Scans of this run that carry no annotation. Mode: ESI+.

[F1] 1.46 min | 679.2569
BEGIN PEAKS
[139.947,3]
[206.098,3]
[222.098,3]
[258.043,3]
[270.908,3]
[334.410,3]
[337.107,60]
[338.106,11]
[339.109,3]
[365.009,4]
[365.138,100]
[366.145,21]
[420.040,4]
[425.852,3]
[540.015,4]
[540.598,4]
[552.069,4]
[558.008,5]
[560.112,4]
[566.098,3]
[579.008,3]
[631.357,4]
END PEAKS

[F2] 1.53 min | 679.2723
BEGIN PEAKS
[86.095,4]
[243.109,3]
[296.906,4]
[332.021,3]
[335.182,5]
[337.105,59]
[338.104,15]
[339.110,3]
[339.142,5]
[354.991,4]
[363.146,4]
[365.136,100]
[365.214,4]
[366.137,38]
[383.093,3]
[467.067,5]
[473.048,4]
[477.112,3]
[532.930,4]
[592.771,3]
[605.224,5]
[634.325,5]
END PEAKS

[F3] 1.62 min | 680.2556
BEGIN PEAKS
[181.097,3]
[186.072,3]
[197.038,3]
[286.031,4]
[337.104,53]
[338.104,7]
[339.108,2]
[342.931,2]
[364.421,4]
[365.134,100]
[365.194,3]
[366.143,22]
[367.138,3]
[378.955,2]
[390.959,3]
[433.027,2]
[457.316,4]
[511.894,3]
[533.973,5]
[559.907,3]
[574.653,3]
[643.348,4]
END PEAKS

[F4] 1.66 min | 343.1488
BEGIN PEAKS
[105.031,18]
[106.032,4]
[154.940,4]
[163.073,100]
[164.080,10]
[169.048,5]
[204.066,3]
[209.100,4]
[209.938,4]
[218.826,6]
[238.994,4]
[256.893,3]
[259.017,3]
[265.937,3]
[267.017,3]
[292.913,4]
[302.192,4]
[330.921,3]
END PEAKS

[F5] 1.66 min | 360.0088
BEGIN PEAKS
[105.034,7]
[149.059,9]
[163.072,100]
[164.075,17]
[210.039,6]
[215.020,11]
[221.049,6]
[222.004,8]
[229.155,5]
[235.084,6]
[242.146,4]
[244.967,8]
[252.945,6]
[280.129,5]
[284.018,10]
[287.854,6]
[297.197,6]
[302.881,5]
[356.056,8]
[358.173,6]
[358.256,5]
END PEAKS

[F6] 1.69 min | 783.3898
BEGIN PEAKS
[139.088,7]
[163.068,7]
[193.083,11]
[199.115,15]
[203.104,27]
[290.126,7]
[353.177,9]
[387.191,13]
[389.165,7]
[420.097,10]
[457.053,9]
[471.958,10]
[480.263,7]
[486.063,8]
[557.332,16]
[585.297,16]
[588.665,9]
[590.381,9]
[622.035,10]
[682.348,11]
[712.848,9]
[783.391,100]
END PEAKS

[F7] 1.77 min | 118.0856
BEGIN PEAKS
[107.018,7]
[114.025,7]
[118.086,100]
END PEAKS

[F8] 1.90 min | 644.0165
BEGIN PEAKS
[149.061,8]
[164.926,10]
[168.062,9]
[204.083,8]
[215.016,10]
[267.096,11]
[305.190,9]
[334.096,18]
[337.103,13]
[345.298,10]
[371.979,9]
[422.951,9]
[437.213,9]
[454.216,8]
[482.953,10]
[495.095,8]
[550.874,8]
[622.018,8]
[626.226,11]
[641.002,19]
[641.789,9]
[644.009,100]
END PEAKS

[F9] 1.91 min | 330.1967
BEGIN PEAKS
[86.097,4]
[97.075,2]
[105.033,11]
[120.083,4]
[126.054,3]
[149.060,100]
[150.066,5]
[156.075,6]
[177.016,2]
[183.146,8]
[184.149,3]
[211.141,4]
[225.136,3]
[237.144,2]
[255.147,2]
[281.096,2]
[312.196,2]
END PEAKS

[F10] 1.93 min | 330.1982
BEGIN PEAKS
[86.098,15]
[105.035,8]
[116.070,2]
[126.055,3]
[127.055,3]
[129.059,2]
[149.035,6]
[149.059,100]
[150.060,5]
[156.077,9]
[167.138,2]
[168.079,2]
[183.150,3]
[184.148,2]
[195.109,3]
[211.145,9]
[215.139,6]
[242.083,2]
[255.143,3]
[302.147,3]
[324.173,3]
END PEAKS

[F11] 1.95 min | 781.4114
BEGIN PEAKS
[141.101,6]
[161.097,5]
[183.117,6]
[187.107,58]
[199.105,19]
[204.089,9]
[229.127,8]
[268.175,6]
[355.165,7]
[355.197,34]
[367.201,11]
[391.098,7]
[433.499,6]
[453.244,5]
[457.257,6]
[465.473,6]
[485.074,6]
[553.292,19]
[577.298,6]
[609.088,6]
[622.020,6]
[781.407,100]
END PEAKS

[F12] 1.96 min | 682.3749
BEGIN PEAKS
[138.054,6]
[169.096,4]
[170.097,4]
[175.986,4]
[197.128,4]
[204.088,9]
[225.107,4]
[273.929,4]
[294.112,4]
[311.837,4]
[318.162,4]
[323.028,5]
[337.107,52]
[338.115,15]
[339.113,8]
[365.136,100]
[366.139,32]
[448.244,4]
[453.014,4]
[457.894,4]
[466.264,5]
[682.378,19]
END PEAKS

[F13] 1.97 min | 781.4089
BEGIN PEAKS
[169.094,6]
[171.115,6]
[187.109,63]
[188.111,6]
[199.107,13]
[200.109,9]
[201.115,6]
[278.155,8]
[355.198,34]
[356.199,16]
[367.199,16]
[368.204,7]
[553.304,11]
[554.289,11]
[554.324,8]
[595.306,7]
[597.312,8]
[645.054,6]
[666.890,8]
[680.321,6]
[682.333,6]
[781.408,100]
END PEAKS

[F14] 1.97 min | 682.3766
BEGIN PEAKS
[81.031,4]
[136.045,5]
[138.058,5]
[141.105,6]
[169.099,6]
[254.156,4]
[274.915,4]
[318.164,4]
[337.106,57]
[338.106,11]
[365.135,100]
[366.137,36]
[367.149,5]
[388.980,5]
[410.965,4]
[466.269,11]
[472.137,4]
[517.949,4]
[521.970,4]
[543.675,4]
[613.324,6]
[682.377,15]
END PEAKS

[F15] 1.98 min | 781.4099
BEGIN PEAKS
[171.109,4]
[181.099,8]
[187.107,69]
[188.110,5]
[199.105,8]
[209.093,8]
[278.142,6]
[280.218,6]
[349.189,8]
[355.197,27]
[367.144,6]
[367.205,13]
[473.075,5]
[510.704,5]
[524.268,6]
[543.156,6]
[553.295,16]
[554.309,6]
[595.299,9]
[624.776,5]
[654.158,6]
[781.407,100]
END PEAKS

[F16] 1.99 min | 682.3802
BEGIN PEAKS
[114.093,3]
[169.098,7]
[197.127,4]
[217.115,5]
[251.112,3]
[252.050,5]
[291.069,4]
[337.101,43]
[338.106,11]
[364.211,4]
[365.133,100]
[366.081,3]
[366.138,21]
[367.134,5]
[371.134,4]
[457.064,4]
[502.068,4]
[518.769,3]
[550.679,3]
[617.084,4]
[638.776,3]
[682.375,18]
END PEAKS

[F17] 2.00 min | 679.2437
BEGIN PEAKS
[127.062,3]
[169.094,6]
[197.127,5]
[204.081,4]
[209.057,3]
[235.113,3]
[285.122,3]
[289.052,4]
[294.182,5]
[304.919,5]
[337.104,54]
[338.106,4]
[339.101,3]
[352.947,3]
[365.136,100]
[366.140,17]
[438.273,4]
[541.150,4]
[576.124,3]
[632.276,4]
[639.274,4]
[663.282,4]
END PEAKS

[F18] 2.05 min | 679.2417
BEGIN PEAKS
[138.054,3]
[195.110,3]
[215.033,3]
[270.144,3]
[337.106,53]
[338.107,10]
[339.929,3]
[355.748,3]
[358.679,3]
[364.870,4]
[365.087,4]
[365.134,100]
[366.138,27]
[367.150,4]
[385.209,3]
[419.105,3]
[430.950,3]
[439.228,3]
[481.400,3]
[481.741,3]
[507.215,4]
[581.346,3]
END PEAKS

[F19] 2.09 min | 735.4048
BEGIN PEAKS
[160.988,5]
[168.066,6]
[169.097,29]
[170.105,4]
[177.085,5]
[199.098,5]
[204.087,6]
[266.149,19]
[274.139,13]
[337.223,8]
[365.218,12]
[371.192,70]
[372.197,18]
[373.074,5]
[423.195,4]
[433.224,4]
[462.260,13]
[583.944,5]
[658.537,5]
[664.377,4]
[665.360,5]
[735.406,100]
END PEAKS

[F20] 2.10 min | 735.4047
BEGIN PEAKS
[141.104,4]
[142.106,2]
[167.122,3]
[169.097,10]
[195.110,4]
[199.106,4]
[200.105,2]
[204.085,4]
[266.148,11]
[267.151,3]
[274.140,11]
[275.141,3]
[294.183,2]
[337.220,5]
[365.214,11]
[371.192,58]
[372.193,14]
[373.191,2]
[462.272,4]
[664.355,5]
[665.380,3]
[735.405,100]
END PEAKS

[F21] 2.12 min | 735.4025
BEGIN PEAKS
[126.057,2]
[141.102,7]
[169.096,12]
[169.130,3]
[171.114,3]
[195.112,5]
[199.105,4]
[266.149,14]
[274.138,15]
[294.178,3]
[296.157,2]
[337.222,5]
[365.214,7]
[366.223,3]
[371.192,59]
[372.195,9]
[373.196,2]
[462.268,4]
[463.284,2]
[567.312,4]
[664.372,6]
[735.402,100]
END PEAKS

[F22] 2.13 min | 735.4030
BEGIN PEAKS
[141.100,6]
[169.096,12]
[169.134,5]
[177.085,5]
[195.111,6]
[199.109,3]
[266.150,13]
[266.185,6]
[267.155,3]
[274.139,12]
[275.134,2]
[294.176,5]
[337.223,6]
[338.231,3]
[347.155,4]
[365.215,8]
[366.219,4]
[371.193,68]
[372.194,14]
[664.355,5]
[665.366,3]
[735.406,100]
END PEAKS

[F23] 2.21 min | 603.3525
BEGIN PEAKS
[147.044,5]
[170.079,3]
[182.195,3]
[187.951,5]
[195.114,4]
[197.128,3]
[204.089,4]
[213.121,15]
[240.091,3]
[263.136,4]
[337.016,5]
[337.104,100]
[338.106,10]
[363.241,10]
[391.250,7]
[453.990,4]
[460.265,5]
[468.199,7]
[506.296,13]
[507.297,4]
[601.555,4]
[603.351,41]
END PEAKS

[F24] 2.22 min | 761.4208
BEGIN PEAKS
[126.054,9]
[143.117,8]
[155.080,27]
[156.085,9]
[204.088,7]
[217.123,13]
[252.125,11]
[294.182,12]
[314.175,28]
[315.173,7]
[327.081,7]
[363.989,7]
[364.151,8]
[371.193,13]
[404.260,8]
[420.265,11]
[445.237,10]
[445.678,7]
[448.268,12]
[607.348,8]
[654.311,7]
[761.418,100]
END PEAKS

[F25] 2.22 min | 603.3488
BEGIN PEAKS
[126.054,23]
[147.044,15]
[169.132,12]
[186.078,13]
[195.112,28]
[213.121,35]
[294.180,32]
[312.172,10]
[337.108,59]
[338.104,12]
[363.237,16]
[365.110,11]
[391.233,39]
[392.236,19]
[403.008,16]
[463.138,16]
[498.240,11]
[506.297,25]
[569.151,10]
[574.318,13]
[600.276,13]
[603.352,100]
END PEAKS

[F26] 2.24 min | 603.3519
BEGIN PEAKS
[126.054,16]
[128.836,15]
[159.077,10]
[169.127,11]
[179.084,8]
[186.073,8]
[195.111,13]
[213.121,22]
[214.124,20]
[215.129,11]
[287.095,12]
[292.165,8]
[332.017,10]
[337.104,15]
[338.114,8]
[391.236,17]
[409.247,9]
[506.251,10]
[506.299,17]
[525.845,9]
[599.941,9]
[603.350,100]
END PEAKS

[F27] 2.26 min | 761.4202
BEGIN PEAKS
[155.080,29]
[168.068,9]
[172.914,11]
[186.061,11]
[217.114,13]
[252.119,14]
[259.032,19]
[296.096,11]
[314.172,41]
[339.222,10]
[384.932,10]
[408.071,13]
[420.263,10]
[424.413,9]
[432.956,9]
[448.250,19]
[516.040,10]
[547.199,13]
[587.968,9]
[622.038,9]
[629.411,9]
[761.416,100]
END PEAKS

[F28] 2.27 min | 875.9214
BEGIN PEAKS
[126.053,27]
[138.055,12]
[144.065,21]
[167.078,9]
[168.063,9]
[169.081,10]
[186.077,28]
[203.096,30]
[204.085,100]
[205.088,15]
[269.117,12]
[296.163,17]
[387.184,18]
[424.244,9]
[440.203,9]
[452.166,9]
[622.024,10]
[660.984,9]
[682.333,21]
[714.853,9]
[775.415,11]
[775.898,10]
END PEAKS

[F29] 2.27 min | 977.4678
BEGIN PEAKS
[126.054,15]
[144.065,13]
[172.116,17]
[186.077,38]
[204.086,100]
[205.091,14]
[274.099,8]
[279.170,10]
[286.148,9]
[353.189,8]
[487.088,12]
[567.928,8]
[589.595,8]
[652.295,9]
[719.756,9]
[776.623,8]
[809.198,11]
[867.413,8]
[875.916,10]
[967.469,9]
[973.882,8]
[977.459,17]
END PEAKS

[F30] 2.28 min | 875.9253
BEGIN PEAKS
[126.055,24]
[138.055,18]
[144.064,24]
[186.074,43]
[203.102,18]
[204.088,100]
[206.090,7]
[296.156,6]
[452.245,7]
[505.672,6]
[564.778,6]
[629.814,7]
[655.386,7]
[682.332,13]
[683.344,6]
[765.359,11]
[774.387,13]
[774.888,8]
[775.401,13]
[821.876,6]
[866.437,7]
[875.937,8]
END PEAKS

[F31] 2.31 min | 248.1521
BEGIN PEAKS
[84.081,3]
[100.077,3]
[112.112,7]
[113.071,4]
[115.103,4]
[118.083,4]
[119.049,7]
[131.047,8]
[155.115,20]
[197.011,3]
[197.097,3]
[203.221,4]
[210.066,6]
[212.184,5]
[224.789,3]
[225.089,76]
[226.096,21]
[227.099,3]
[227.145,9]
[229.202,34]
[240.143,6]
[248.152,100]
END PEAKS

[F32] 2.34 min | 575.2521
BEGIN PEAKS
[75.028,14]
[75.044,100]
[109.030,12]
[126.036,13]
[126.055,64]
[141.102,17]
[204.087,30]
[213.124,40]
[221.113,12]
[238.120,13]
[245.114,52]
[282.123,13]
[301.131,20]
[337.100,29]
[342.161,65]
[365.223,20]
[399.188,13]
[487.561,14]
[502.223,70]
[502.723,46]
[503.231,24]
[573.159,15]
END PEAKS

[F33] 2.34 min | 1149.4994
BEGIN PEAKS
[149.073,11]
[169.073,13]
[204.082,12]
[245.116,32]
[256.108,17]
[301.128,22]
[302.130,10]
[327.152,11]
[342.164,100]
[343.170,22]
[399.194,39]
[500.246,18]
[501.241,11]
[504.216,21]
[506.235,12]
[605.257,13]
[800.357,29]
[950.432,11]
[1003.393,16]
[1003.451,36]
[1004.430,41]
[1005.450,27]
END PEAKS

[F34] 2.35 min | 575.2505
BEGIN PEAKS
[75.045,100]
[126.056,62]
[129.050,18]
[147.068,18]
[148.067,20]
[168.063,21]
[187.084,14]
[204.082,23]
[213.123,34]
[245.116,51]
[261.112,13]
[266.148,15]
[323.119,14]
[337.099,13]
[338.099,13]
[342.162,40]
[371.192,20]
[399.196,14]
[500.237,19]
[502.225,92]
[502.727,63]
[503.223,28]
END PEAKS

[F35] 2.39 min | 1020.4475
BEGIN PEAKS
[168.064,26]
[213.125,100]
[256.136,25]
[273.118,22]
[301.132,84]
[337.107,21]
[354.160,19]
[371.192,38]
[372.186,20]
[377.133,20]
[416.184,22]
[442.211,23]
[450.173,18]
[557.279,22]
[574.968,19]
[583.169,18]
[606.263,18]
[622.026,24]
[654.271,20]
[671.313,48]
[874.397,42]
[875.397,38]
END PEAKS

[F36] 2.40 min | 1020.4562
BEGIN PEAKS
[155.079,12]
[169.074,17]
[204.083,19]
[213.122,44]
[273.139,18]
[284.102,25]
[294.096,11]
[301.131,24]
[366.143,11]
[371.186,22]
[419.378,11]
[426.165,11]
[441.178,12]
[442.182,15]
[443.228,11]
[524.229,11]
[634.051,12]
[660.961,13]
[661.455,11]
[874.389,38]
[875.382,17]
[1020.461,100]
END PEAKS

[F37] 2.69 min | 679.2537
BEGIN PEAKS
[149.060,3]
[211.088,3]
[215.070,3]
[337.105,61]
[338.107,11]
[345.073,5]
[345.168,3]
[355.944,3]
[364.905,3]
[365.136,100]
[366.137,21]
[367.144,3]
[370.996,3]
[374.114,3]
[519.673,3]
[532.598,3]
[536.010,3]
[592.228,4]
[616.248,3]
[638.663,3]
[659.334,4]
[664.312,3]
END PEAKS

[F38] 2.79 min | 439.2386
BEGIN PEAKS
[86.099,7]
[119.048,44]
[147.043,52]
[148.047,18]
[155.118,7]
[172.146,10]
[197.896,8]
[204.101,100]
[221.135,17]
[274.189,14]
[275.167,10]
[292.067,10]
[292.201,64]
[293.207,10]
[298.098,7]
[312.154,8]
[340.661,8]
[373.090,7]
[381.744,7]
[417.084,9]
[421.201,9]
[439.239,32]
END PEAKS

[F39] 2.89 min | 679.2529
BEGIN PEAKS
[75.043,3]
[126.053,4]
[234.001,3]
[288.065,4]
[297.146,3]
[337.105,62]
[338.080,3]
[338.112,19]
[365.090,3]
[365.136,100]
[366.139,15]
[368.152,4]
[377.162,3]
[442.964,4]
[465.073,3]
[470.018,3]
[555.143,3]
[578.546,3]
[587.669,3]
[613.283,3]
[615.847,3]
[623.765,3]
END PEAKS

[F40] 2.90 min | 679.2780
BEGIN PEAKS
[179.005,3]
[236.087,4]
[239.094,3]
[263.941,3]
[300.180,3]
[334.141,3]
[337.104,60]
[338.108,13]
[339.110,6]
[342.177,3]
[363.881,3]
[365.064,5]
[365.137,100]
[366.032,3]
[366.140,27]
[366.684,3]
[367.136,4]
[395.676,3]
[577.317,3]
[598.149,3]
[619.576,4]
[620.264,3]
END PEAKS

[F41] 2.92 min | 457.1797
BEGIN PEAKS
[125.026,7]
[149.062,13]
[164.069,23]
[199.092,8]
[202.138,8]
[204.075,6]
[215.016,6]
[228.084,7]
[231.076,8]
[244.066,8]
[314.089,18]
[331.990,6]
[332.098,100]
[333.099,31]
[334.105,8]
[345.132,7]
[356.200,9]
[399.097,6]
[411.994,6]
[413.052,6]
[455.231,9]
[457.178,11]
END PEAKS

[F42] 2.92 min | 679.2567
BEGIN PEAKS
[95.050,2]
[127.036,3]
[181.028,2]
[181.098,3]
[205.019,3]
[243.099,5]
[311.263,4]
[337.028,2]
[337.061,2]
[337.106,34]
[338.109,7]
[365.136,100]
[366.110,4]
[366.146,12]
[367.159,3]
[369.968,3]
[426.945,2]
[472.207,2]
[488.193,2]
[497.213,3]
[567.216,2]
[677.007,2]
END PEAKS

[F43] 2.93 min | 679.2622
BEGIN PEAKS
[163.073,3]
[169.131,3]
[192.982,3]
[204.110,4]
[226.778,3]
[251.942,3]
[256.090,3]
[337.102,73]
[338.107,15]
[340.698,3]
[346.917,4]
[359.946,3]
[365.135,100]
[366.143,15]
[367.130,4]
[421.277,3]
[421.470,4]
[487.437,3]
[494.101,3]
[523.414,3]
[596.970,3]
[623.301,3]
END PEAKS

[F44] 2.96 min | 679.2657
BEGIN PEAKS
[116.071,6]
[122.975,2]
[173.129,2]
[174.141,3]
[228.913,3]
[253.063,3]
[263.934,2]
[297.043,3]
[336.956,3]
[337.105,53]
[338.111,6]
[365.053,3]
[365.137,100]
[366.089,4]
[366.137,28]
[367.141,4]
[367.228,4]
[423.024,2]
[425.082,2]
[429.438,2]
[501.058,3]
[520.629,2]
END PEAKS

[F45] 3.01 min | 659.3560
BEGIN PEAKS
[129.101,14]
[157.063,20]
[175.067,10]
[176.087,12]
[226.148,16]
[228.097,24]
[229.156,29]
[286.139,12]
[327.082,9]
[333.148,14]
[337.095,11]
[355.204,17]
[423.472,11]
[424.150,10]
[544.084,10]
[556.367,10]
[602.057,10]
[610.401,12]
[612.116,9]
[613.432,10]
[640.995,11]
[659.361,100]
END PEAKS

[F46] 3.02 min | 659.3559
BEGIN PEAKS
[120.084,7]
[159.078,8]
[168.067,9]
[175.068,7]
[185.093,8]
[226.154,14]
[228.102,10]
[229.155,46]
[268.133,8]
[291.089,6]
[334.074,6]
[337.096,6]
[343.152,6]
[357.177,7]
[376.212,10]
[457.670,6]
[561.476,6]
[571.799,6]
[610.362,8]
[618.273,6]
[642.503,8]
[659.353,100]
END PEAKS

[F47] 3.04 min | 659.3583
BEGIN PEAKS
[147.075,12]
[157.063,33]
[175.073,17]
[178.204,9]
[185.095,9]
[226.159,17]
[228.098,23]
[229.158,47]
[328.195,9]
[333.145,22]
[375.216,9]
[388.137,10]
[472.293,12]
[488.763,9]
[493.292,10]
[572.273,10]
[572.823,12]
[582.261,10]
[593.826,16]
[626.800,10]
[650.342,10]
[659.359,100]
END PEAKS

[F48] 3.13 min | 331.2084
BEGIN PEAKS
[105.034,7]
[149.058,100]
[150.064,8]
[215.027,3]
[329.129,2]
[329.191,6]
[331.209,77]
END PEAKS

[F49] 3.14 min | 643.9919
BEGIN PEAKS
[149.056,100]
[197.009,56]
[267.048,52]
[285.060,69]
[296.199,48]
[359.714,48]
[371.098,48]
[393.969,62]
[397.660,52]
[404.803,50]
[409.974,50]
[418.131,65]
[467.015,50]
[479.014,52]
[497.951,60]
[548.932,63]
[549.715,54]
[559.109,58]
[563.147,46]
[570.724,56]
[641.012,79]
[641.392,83]
END PEAKS

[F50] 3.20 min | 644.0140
BEGIN PEAKS
[100.032,9]
[159.115,10]
[215.136,9]
[240.889,9]
[242.128,8]
[242.940,7]
[317.021,16]
[328.842,9]
[350.956,9]
[414.842,8]
[423.231,11]
[434.179,7]
[441.264,8]
[467.272,8]
[518.120,10]
[558.739,8]
[594.682,8]
[602.034,10]
[623.024,8]
[633.242,9]
[641.766,8]
[644.013,100]
END PEAKS

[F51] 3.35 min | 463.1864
BEGIN PEAKS
[110.071,6]
[161.118,8]
[163.147,8]
[199.152,8]
[253.043,7]
[283.174,10]
[294.021,7]
[331.182,7]
[354.983,10]
[392.437,7]
[396.092,7]
[398.019,11]
[403.185,10]
[418.997,10]
[419.444,8]
[436.227,7]
[439.143,9]
[443.150,9]
[450.462,7]
[456.702,9]
[460.268,7]
[463.188,100]
END PEAKS

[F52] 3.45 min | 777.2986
BEGIN PEAKS
[191.942,2]
[296.171,3]
[311.159,3]
[371.076,3]
[381.186,2]
[405.030,2]
[440.292,3]
[444.991,3]
[446.849,2]
[463.183,100]
[464.189,29]
[465.195,11]
[492.992,2]
[498.087,2]
[531.190,2]
[581.525,3]
[591.263,4]
[612.247,2]
[615.023,2]
[646.936,2]
[664.079,3]
[698.399,2]
END PEAKS

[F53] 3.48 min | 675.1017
BEGIN PEAKS
[120.079,22]
[143.111,7]
[210.155,8]
[253.170,8]
[257.185,9]
[334.690,7]
[337.106,43]
[338.105,11]
[363.130,9]
[365.134,100]
[365.201,8]
[366.147,16]
[376.237,8]
[398.141,8]
[543.649,8]
[547.315,8]
[579.060,8]
[639.271,7]
[672.375,12]
[673.106,11]
[673.370,16]
[675.104,12]
END PEAKS

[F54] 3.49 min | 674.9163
BEGIN PEAKS
[120.081,11]
[136.072,7]
[163.075,15]
[175.070,8]
[195.061,8]
[196.939,6]
[197.104,6]
[248.064,7]
[257.150,6]
[257.190,8]
[286.004,6]
[298.689,7]
[337.104,66]
[365.133,100]
[366.122,8]
[547.957,6]
[604.570,7]
[669.393,6]
[671.270,7]
[673.368,16]
[673.408,8]
[674.912,21]
END PEAKS

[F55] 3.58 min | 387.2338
BEGIN PEAKS
[175.147,10]
[179.007,10]
[185.132,14]
[191.022,10]
[192.092,9]
[198.139,11]
[209.133,13]
[213.140,12]
[224.103,9]
[241.158,10]
[253.158,17]
[273.145,10]
[282.015,13]
[332.175,10]
[335.237,26]
[336.172,15]
[353.253,46]
[354.250,13]
[359.100,10]
[371.259,41]
[372.258,20]
[387.234,100]
END PEAKS

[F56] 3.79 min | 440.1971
BEGIN PEAKS
[117.031,13]
[145.023,26]
[148.005,8]
[149.060,7]
[160.919,8]
[165.074,13]
[177.052,100]
[177.181,12]
[201.062,14]
[209.059,9]
[219.975,9]
[225.107,8]
[239.087,8]
[255.895,9]
[278.052,9]
[281.077,11]
[323.084,8]
[351.175,8]
[364.014,7]
[395.156,9]
[399.084,11]
[403.198,11]
END PEAKS

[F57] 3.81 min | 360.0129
BEGIN PEAKS
[105.034,32]
[163.075,100]
[163.103,5]
[164.077,16]
[173.073,6]
[176.075,5]
[179.143,6]
[206.083,8]
[213.129,6]
[239.059,8]
[261.099,5]
[266.936,5]
[281.056,6]
[283.008,7]
[289.952,6]
[291.152,5]
[293.140,6]
[297.276,5]
[323.158,7]
[329.961,6]
[340.033,7]
[348.009,8]
END PEAKS

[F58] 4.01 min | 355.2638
BEGIN PEAKS
[145.102,29]
[156.934,28]
[199.145,54]
[207.122,26]
[214.166,27]
[215.179,26]
[221.045,24]
[221.116,25]
[223.162,38]
[233.091,31]
[245.160,25]
[265.065,27]
[273.182,36]
[295.240,28]
[302.162,27]
[303.040,36]
[307.102,26]
[310.016,29]
[320.030,34]
[322.114,25]
[335.030,24]
[353.228,100]
END PEAKS

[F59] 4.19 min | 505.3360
BEGIN PEAKS
[120.081,8]
[138.021,8]
[170.007,7]
[201.121,6]
[215.021,8]
[227.021,7]
[237.917,6]
[280.857,8]
[323.332,7]
[337.196,7]
[368.441,7]
[371.079,7]
[415.982,8]
[426.130,7]
[426.228,7]
[458.134,7]
[477.138,8]
[491.318,6]
[497.228,7]
[501.170,9]
[503.302,6]
[505.336,100]
END PEAKS

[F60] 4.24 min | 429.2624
BEGIN PEAKS
[135.097,6]
[136.045,7]
[162.115,7]
[164.015,5]
[173.139,6]
[175.026,7]
[184.995,5]
[200.144,7]
[231.036,6]
[244.844,7]
[274.907,6]
[281.081,6]
[302.829,5]
[353.258,7]
[365.036,6]
[368.140,12]
[379.033,6]
[379.174,6]
[382.023,7]
[390.981,6]
[407.065,7]
[429.266,100]
END PEAKS

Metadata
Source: Homo sapiens
Mass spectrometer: impact
This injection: clinical group: healthy; time: day 2; extract: ethanol-water (9:1); material: feces; method: C18 reverse phase, ESI positive, Maxis Impact HD
Study: Malawi Legume Study
